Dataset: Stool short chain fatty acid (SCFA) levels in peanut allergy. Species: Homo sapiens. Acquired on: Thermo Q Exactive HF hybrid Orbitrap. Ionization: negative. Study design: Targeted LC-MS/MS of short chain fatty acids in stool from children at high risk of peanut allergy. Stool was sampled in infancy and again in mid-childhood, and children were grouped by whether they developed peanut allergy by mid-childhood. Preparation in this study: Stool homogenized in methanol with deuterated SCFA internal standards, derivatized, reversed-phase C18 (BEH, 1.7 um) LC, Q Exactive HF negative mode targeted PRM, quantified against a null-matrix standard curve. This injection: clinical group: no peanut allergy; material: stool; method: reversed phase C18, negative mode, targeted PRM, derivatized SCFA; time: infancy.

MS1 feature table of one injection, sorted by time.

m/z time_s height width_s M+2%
318.0928 616 1.3e4 3 -
298.0017 616 1.1e4 7 -
449.1509 616 1.0e4 2 -
212.9977 616 9.3e3 4 -
409.0513 616 7.0e3 2 -
262.9957 616 1.2e4 56 -
347.0136 616 9.3e3 24 -
237.0156 616 8.6e3 9 -
242.9898 616 7.3e3 3 -
196.9840 616 7.2e3 4 -
200.9193 616 6.7e3 2 -
212.9970 616 7.7e3 6 -
298.8878 616 7.3e3 5 -
429.0179 616 6.9e3 10 -
443.8662 616 6.8e3 2 -
293.0230 616 6.2e3 4 -
150.9461 616 7.9e3 14 -
415.0582 616 7.5e3 7 -
315.0742 617 1.1e4 3 -
425.0263 617 8.1e3 8 -
349.0499 617 7.3e3 9 -
369.1211 617 7.5e3 2 -
362.9417 617 6.6e3 5 -
325.0295 617 6.3e3 3 -
180.8992 617 6.0e3 3 -
374.0145 617 5.8e3 3 -
323.1156 618 2.3e4 3 -
467.0144 618 6.8e3 7 -
234.1583 618 7.5e3 3 -
174.9972 618 7.5e3 6 -
313.0325 618 6.8e3 2 -
151.0393 618 8.1e3 11 -
329.0436 618 6.8e3 4 -
286.9765 618 1.6e4 11 -
393.0201 618 8.2e3 18 -
372.9949 618 7.7e3 6 -
253.1449 619 1.1e4 5 -
169.0077 619 6.4e3 2 -
197.0028 619 1.4e4 20 -
221.0819 619 1.3e4 3 -
196.9546 619 7.1e3 2 -
379.0045 619 6.5e3 2 -
287.9061 619 6.0e3 2 -
293.1799 619 5.5e3 2 -
250.1452 619 7.3e3 8 -
224.9214 619 7.3e3 8 -
209.9188 619 6.8e3 6 -
242.8749 619 6.8e3 8 -
356.9798 619 6.4e3 2 -
245.0016 620 1.2e4 25 -
166.9263 620 9.2e3 24 -
232.9352 620 8.7e3 31 -
289.0325 620 7.1e3 4 -
154.9275 620 6.4e3 5 -
461.0438 620 8.1e3 3 -
425.0264 620 7.6e3 2 -
261.9191 620 7.0e3 2 -
236.9993 620 6.8e3 3 -
356.8313 620 6.7e3 1 -
377.0450 620 6.7e3 2 -
471.2432 620 1.0e4 2 -
345.0187 620 9.5e3 22 -
229.9011 620 7.3e3 5 -
421.2276 621 7.6e3 3 -
443.8663 621 6.7e3 1 -
271.0380 621 6.1e3 3 -
174.9152 621 6.1e3 2 -
322.9777 621 9.6e3 5 -
367.0604 621 7.6e3 5 -
361.0142 621 7.3e3 2 -
497.0251 621 6.0e3 3 -
199.0018 621 5.7e3 3 -
212.9977 621 9.5e3 5 -
178.9932 621 9.0e3 10 -
299.0528 621 5.9e3 3 -
185.0274 621 9.1e3 15 -
302.8995 621 8.0e3 10 -
434.9917 621 7.4e3 5 -
203.8442 621 6.8e3 7 -
173.1178 622 2.0e4 5 -
250.0472 622 1.9e4 3 -
155.8734 622 8.0e3 9 -
191.0670 622 1.6e4 4 -
379.0807 622 1.1e4 2 -
154.9955 622 6.8e3 6 -
230.9883 622 6.5e3 3 -
305.0076 622 2.2e4 10 -
207.9845 622 6.0e3 2 -
199.1337 622 2.0e4 10 -
221.9029 622 6.4e3 2 -
415.1017 623 7.4e3 2 -
356.9798 623 6.7e3 4 -
293.1799 623 6.1e3 2 -
399.0267 623 8.8e3 10 -
207.0049 623 8.0e3 5 -
330.8998 623 8.0e3 12 -
429.0011 623 7.5e3 14 -
224.9957 623 7.5e3 7 -
254.9901 623 7.0e3 2 -
433.0322 623 7.9e3 3 -
247.0204 623 7.6e3 4 -
237.0156 623 8.0e3 6 -
293.0035 623 6.8e3 3 -
315.0644 623 6.4e3 3 -
217.8539 623 5.9e3 2 -
235.0978 624 1.4e4 4 -
415.0582 624 8.9e3 4 -
282.9542 624 8.3e3 3 -
245.0050 624 7.5e3 1 -
242.9897 624 6.7e3 7 -
298.8878 624 6.4e3 2 -
311.0136 624 2.2e4 24 -
388.9864 624 8.6e3 19 -
166.0140 624 7.4e3 6 -
163.9408 624 7.1e3 3 -
304.9151 624 7.1e3 7 -
234.9344 624 6.9e3 4 -
361.0141 625 7.1e3 3 -
212.9974 625 6.6e3 5 -
227.0111 625 6.3e3 2 -
161.9130 625 7.3e3 4 -
249.9641 625 6.5e3 6 -
409.0511 625 5.9e3 3 -
306.9869 625 8.4e3 8 -
466.9983 625 7.8e3 6 -
434.9918 625 7.8e3 2 -
186.9984 625 6.9e3 4 -
322.9938 625 9.0e3 13 -
424.0117 625 8.6e3 10 -
187.9415 625 8.1e3 5 -
291.0275 625 7.9e3 8 -
237.9250 625 7.3e3 5 -
228.9636 625 6.0e3 2 -
215.1288 626 7.4e3 5 -
224.9214 626 6.6e3 2 -
311.8340 626 8.3e3 10 -
205.0869 626 7.5e3 3 -
447.0087 626 6.8e3 2 -
334.1212 626 1.8e4 3 -
329.0436 626 7.9e3 11 -
261.0163 626 6.3e3 5 -
262.8516 627 9.0e3 27 -
417.0377 627 8.7e3 10 -
211.0187 627 7.8e3 12 -
155.8734 627 7.8e3 7 -
151.0393 627 7.4e3 2 -
248.9999 627 7.2e3 3 -
234.9838 627 1.0e4 37 -
443.0170 627 8.6e3 19 -
304.9873 627 7.7e3 10 -
415.0582 627 7.4e3 4 -
447.1282 627 7.3e3 2 -
356.8313 627 6.9e3 6 -
221.9029 627 6.6e3 2 -
216.9372 627 9.9e3 12 -
229.9011 627 6.6e3 2 -
169.0076 627 6.6e3 4 -
328.9873 627 9.3e3 14 -
153.8679 627 6.8e3 5 -
485.0258 627 6.8e3 3 -
187.0184 627 6.6e3 5 -
361.0501 627 6.0e3 5 -
366.9841 628 6.8e3 5 -
467.0342 628 6.3e3 3 -
203.8442 629 7.1e3 5 -
471.0099 629 6.9e3 6 -
247.0202 629 5.9e3 3 -
159.9812 629 9.0e3 14 -
230.9090 629 8.1e3 14 -
302.8995 629 7.5e3 8 -
457.0324 629 6.9e3 5 -
359.0343 629 5.8e3 2 -
362.9704 629 1.0e4 5 -
273.9189 629 8.5e3 25 -
187.8885 629 8.1e3 9 -
254.9900 629 6.6e3 6 -
154.9955 629 6.9e3 3 -
399.0268 630 9.6e3 9 -
306.9991 630 8.9e3 12 -
330.8999 630 8.3e3 4 -
407.0155 630 7.8e3 3 -
344.9959 630 1.2e4 16 -
461.0077 630 8.2e3 15 -
329.0231 630 7.4e3 3 -
242.9897 630 6.5e3 3 -
331.0592 630 5.9e3 2 -
377.0249 630 8.4e3 6 -
373.0454 630 8.2e3 2 -
209.9188 630 8.0e3 8 -
221.1184 630 7.6e3 2 -
259.9342 630 6.8e3 2 -
247.9240 630 6.4e3 2 -
327.0084 631 1.1e4 15 -
327.9745 631 7.2e3 8 -
163.9407 631 6.9e3 6 -
298.8877 631 6.8e3 2 -
280.9864 631 1.0e4 7 -
309.0179 631 6.9e3 2 -
442.8948 631 9.6e3 72 -
289.1063 631 9.0e3 3 -
434.9918 631 8.0e3 3 -
475.0230 631 7.7e3 4 -
467.0344 631 7.7e3 4 -
234.1583 631 7.2e3 2 -
271.0380 631 7.0e3 7 -
257.0256 631 6.5e3 4 -
243.9471 631 6.4e3 2 -
333.9388 631 8.1e3 24 -
277.1847 632 1.3e4 59 -
245.0050 632 8.4e3 8 -
212.9973 632 6.9e3 2 -
345.0387 632 8.3e3 8 -
239.0147 632 8.1e3 12 -
463.0035 632 7.5e3 5 -
161.9130 632 7.1e3 5 -
164.8949 632 6.1e3 2 -
224.9214 632 6.0e3 2 -
176.9516 632 7.7e3 3 -
485.0255 632 6.6e3 2 -
285.0012 632 9.4e3 9 -
405.0012 632 8.9e3 6 -
304.9155 632 8.3e3 9 -
322.9776 632 7.6e3 3 -
150.9461 632 6.6e3 2 -
264.0994 633 9.6e3 1 -
331.0388 633 7.6e3 4 -
291.0276 633 7.3e3 3 -
217.8540 633 6.9e3 6 -
153.8679 633 6.9e3 2 -
248.9965 633 6.5e3 2 -
275.0126 633 9.5e3 18 -
247.0203 633 8.1e3 6 -
287.9062 633 6.7e3 3 -
220.9843 634 1.5e4 9 -
367.0603 634 7.3e3 8 -
228.9637 634 6.7e3 5 -
393.0203 634 9.4e3 18 -
162.0190 634 9.3e3 20 -
344.0073 634 8.9e3 7 -
234.9120 634 8.7e3 25 -
426.9830 634 7.1e3 2 -
216.9372 634 7.0e3 3 -
230.9091 634 7.0e3 6 -
409.0310 634 6.7e3 4 -
234.1583 634 6.1e3 3 -
187.9415 634 6.1e3 1 -
155.8734 634 7.8e3 16 -
208.0727 634 6.9e3 2 -
259.9342 634 6.3e3 2 -
335.0542 634 6.6e3 4 -
305.1189 635 1.9e4 3 -
285.0372 635 8.0e3 5 -
287.1224 635 7.0e3 4 -
221.9029 635 6.9e3 3 -
453.2869 635 9.7e3 2 -
248.0803 635 9.1e3 20 -
322.9980 635 8.0e3 5 -
209.9188 635 6.9e3 3 -
430.9968 635 9.1e3 18 -
417.0377 635 8.8e3 3 -
236.9992 635 7.7e3 12 -
327.0282 635 6.9e3 3 -
352.9887 635 6.8e3 3 -
185.0274 635 6.2e3 2 -
178.9933 635 2.0e4 9 -
270.0890 635 1.2e4 3 -
317.0032 635 8.5e3 15 -
299.0124 635 8.1e3 2 -
471.0098 635 7.0e3 4 -
174.9977 636 1.1e4 21 -
258.9814 636 1.1e4 6 -
459.0482 636 7.2e3 2 -
330.8999 636 8.3e3 16 -
316.0575 636 8.3e3 2 -
298.0472 636 8.2e3 1 -
393.0000 636 8.0e3 6 -
192.9891 636 7.7e3 12 -
291.2008 636 1.2e4 24 -
166.9263 636 9.0e3 10 -
388.9864 636 8.4e3 12 -
312.9928 636 8.0e3 2 -
315.0644 636 7.1e3 3 -
195.0047 636 1.0e4 7 -
279.9552 636 8.6e3 5 -
452.9991 637 8.4e3 4 -
356.9800 637 6.9e3 3 -
163.9407 637 6.1e3 2 -
159.9812 637 8.2e3 5 -
477.0186 637 8.4e3 8 -
174.9148 637 7.4e3 13 -
327.9745 637 6.8e3 2 -
372.9749 637 6.2e3 2 -
291.0277 638 6.6e3 1 -
457.2456 638 1.1e4 2 -
331.0389 638 8.0e3 2 -
311.8340 638 7.2e3 4 -
415.0581 638 7.9e3 6 -
424.0117 638 7.0e3 11 -
259.9342 638 6.3e3 2 -
481.0300 638 7.8e3 5 -
417.0376 638 7.6e3 2 -
221.9028 638 7.5e3 2 -
257.9194 638 6.1e3 3 -
150.9461 639 8.2e3 2 -
356.8312 639 6.6e3 3 -
411.0107 639 1.0e4 33 -
173.0226 639 9.8e3 5 -
360.9937 639 7.0e3 3 -
247.0202 639 8.2e3 1 -
329.0436 639 8.1e3 8 -
152.9962 639 7.7e3 10 -
164.9282 640 1.0e4 3 -
322.9946 640 9.5e3 10 -
161.9130 640 7.3e3 5 -
409.0310 640 9.9e3 2 -
319.0806 640 7.9e3 3 -
235.0202 640 7.6e3 4 -
257.0257 640 6.4e3 3 -
429.0173 640 8.6e3 16 -
298.8879 640 7.6e3 3 -
449.0441 640 7.3e3 3 -
235.8615 641 1.6e4 9 -
334.9976 641 9.6e3 2 -
304.9142 641 8.6e3 4 -
312.9927 641 7.1e3 2 -
342.9841 641 9.5e3 13 -
327.0282 641 7.2e3 2 -
230.8999 641 6.3e3 3 -
431.1329 641 1.7e4 3 -
187.8884 641 7.4e3 12 -
174.9144 641 7.2e3 3 -
328.1840 641 6.6e3 2 -
187.0184 641 9.0e3 2 -
248.0802 641 9.0e3 10 -
209.9188 641 7.1e3 2 -
203.8442 641 5.6e3 2 -
255.1514 642 1.4e4 3 -
397.0109 642 9.8e3 27 -
262.8516 642 8.8e3 6 -
282.9501 642 7.9e3 14 -
464.3137 642 7.8e3 3 -
475.0230 642 7.6e3 4 -
152.0220 642 1.1e4 2 -
237.0156 642 9.6e3 21 -
218.0570 642 7.6e3 2 -
443.8661 642 6.1e3 2 -
229.1447 642 1.8e4 4 -
334.9980 642 1.0e4 10 -
322.9944 642 8.5e3 1 -
393.0564 642 7.0e3 3 -
221.9028 642 6.6e3 3 -
196.9545 642 6.4e3 2 -
397.0909 642 1.4e4 3 -
293.0033 642 6.4e3 2 -
443.0530 643 7.1e3 2 -
315.0642 643 6.7e3 4 -
465.0549 643 8.9e3 12 -
317.0031 644 9.1e3 6 -
393.0204 644 8.2e3 1 -
368.9794 644 7.3e3 3 -
229.8744 644 9.2e3 5 -
477.0185 644 7.8e3 4 -
166.0139 644 6.6e3 5 -
409.0512 644 6.5e3 3 -
315.1818 644 1.5e4 3 -
317.8308 644 9.7e3 9 -
379.0197 644 7.0e3 1 -
153.8678 644 6.7e3 5 -
174.9141 644 6.4e3 2 -
214.9936 644 2.0e4 10 -
299.0123 644 9.1e3 19 -
361.0499 644 7.9e3 3 -
313.0326 644 6.1e3 2 -
174.9970 645 7.9e3 4 -
285.0372 645 7.0e3 3 -
185.1179 645 1.1e4 10 -
360.9939 645 7.6e3 8 -
239.0147 645 7.5e3 10 -
393.0563 645 6.8e3 2 -
258.9814 645 8.3e3 4 -
235.0202 645 7.5e3 3 -
286.9765 645 7.0e3 4 -
469.0140 645 6.7e3 2 -
493.0139 645 5.7e3 2 -
200.0796 645 8.4e3 2 -
159.9812 645 8.1e3 5 -
434.9916 645 8.0e3 7 -
195.0047 645 5.8e3 3 -
247.0201 646 9.4e3 2 -
174.9982 646 7.7e3 4 -
459.0280 646 7.6e3 2 -
329.0435 646 7.0e3 2 -
297.0371 646 9.5e3 3 -
365.0449 646 9.1e3 13 -
236.9793 646 7.7e3 4 -
449.2767 646 7.7e3 2 -
299.0171 646 7.4e3 4 -
459.0482 646 6.9e3 5 -
242.8750 647 8.1e3 6 -
301.0280 647 8.1e3 4 -
